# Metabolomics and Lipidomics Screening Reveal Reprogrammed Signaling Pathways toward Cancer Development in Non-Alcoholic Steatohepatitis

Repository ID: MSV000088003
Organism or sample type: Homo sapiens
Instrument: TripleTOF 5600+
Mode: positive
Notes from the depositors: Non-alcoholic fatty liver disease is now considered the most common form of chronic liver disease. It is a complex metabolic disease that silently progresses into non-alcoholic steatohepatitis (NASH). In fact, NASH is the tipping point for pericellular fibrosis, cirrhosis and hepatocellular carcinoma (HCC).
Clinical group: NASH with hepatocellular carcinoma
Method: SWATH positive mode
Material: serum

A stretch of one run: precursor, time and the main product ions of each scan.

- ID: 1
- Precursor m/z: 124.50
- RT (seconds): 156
m=118.085 i=100
m=58.065 i=78
m=70.065 i=55
m=84.043 i=45
m=119.034 i=40
m=59.049 i=37
m=55.053 i=32
m=73.064 i=28
m=72.080 i=27
m=114.065 i=27

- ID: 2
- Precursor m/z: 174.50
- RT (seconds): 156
m=162.111 i=100
m=169.035 i=51
m=70.064 i=49
m=157.095 i=48
m=149.022 i=24
m=118.085 i=22
m=85.027 i=20
m=141.039 i=19
m=163.038 i=18
m=84.080 i=18

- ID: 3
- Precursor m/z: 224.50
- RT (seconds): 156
m=205.158 i=100
m=203.052 i=99
m=149.022 i=46
m=220.180 i=32
m=219.174 i=30
m=164.917 i=29
m=135.001 i=25
m=204.120 i=22
m=169.033 i=19
m=206.161 i=18

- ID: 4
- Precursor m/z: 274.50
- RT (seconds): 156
m=149.024 i=100
m=164.921 i=12
m=135.004 i=11
m=150.028 i=9
m=205.087 i=9
m=258.113 i=7
m=203.052 i=7
m=80.946 i=5
m=121.028 i=4

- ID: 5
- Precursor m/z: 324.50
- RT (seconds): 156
m=164.921 i=100
m=135.004 i=95
m=203.053 i=73
m=159.028 i=45
m=301.145 i=27
m=180.895 i=24
m=142.941 i=24
m=80.948 i=21
m=150.978 i=18
m=270.972 i=18

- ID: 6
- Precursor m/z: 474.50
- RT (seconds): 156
m=445.121 i=100
m=429.086 i=70
m=446.122 i=60
m=341.018 i=55
m=447.118 i=40
m=430.089 i=38
m=221.085 i=30
m=369.121 i=28
m=431.091 i=20
m=342.020 i=19

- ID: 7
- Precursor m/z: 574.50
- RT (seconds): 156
m=354.894 i=100
m=150.976 i=97
m=135.004 i=90
m=324.836 i=83
m=398.751 i=79
m=338.923 i=76
m=326.852 i=74
m=380.797 i=73
m=558.802 i=72
m=292.934 i=70

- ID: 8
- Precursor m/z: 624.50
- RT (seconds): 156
m=610.184 i=100
m=355.069 i=71
m=611.180 i=64
m=612.178 i=25
m=613.179 i=24
m=356.068 i=18
m=357.063 i=17
m=281.046 i=16
m=221.081 i=15
m=422.748 i=10

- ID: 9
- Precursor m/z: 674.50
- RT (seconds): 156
m=341.023 i=100
m=429.092 i=72
m=624.736 i=69
m=219.028 i=68
m=203.054 i=67
m=538.768 i=58
m=342.028 i=56
m=281.042 i=56
m=625.743 i=55
m=480.884 i=54

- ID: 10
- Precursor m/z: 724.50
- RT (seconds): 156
m=203.054 i=100
m=219.029 i=88
m=690.695 i=63
m=717.202 i=50
m=664.640 i=48
m=502.772 i=48
m=613.695 i=46
m=504.911 i=45
m=284.861 i=41
m=388.708 i=37

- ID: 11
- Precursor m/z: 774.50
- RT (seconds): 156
m=758.215 i=100
m=219.027 i=50
m=760.230 i=48
m=761.229 i=43
m=759.218 i=43
m=624.636 i=39
m=728.688 i=38
m=752.663 i=33
m=624.533 i=32
m=544.630 i=25

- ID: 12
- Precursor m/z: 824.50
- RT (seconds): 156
m=772.556 i=100
m=694.791 i=84
m=808.472 i=81
m=718.579 i=77
m=814.609 i=65
m=804.706 i=65
m=812.429 i=49
m=203.047 i=47
m=754.750 i=47
m=626.729 i=43
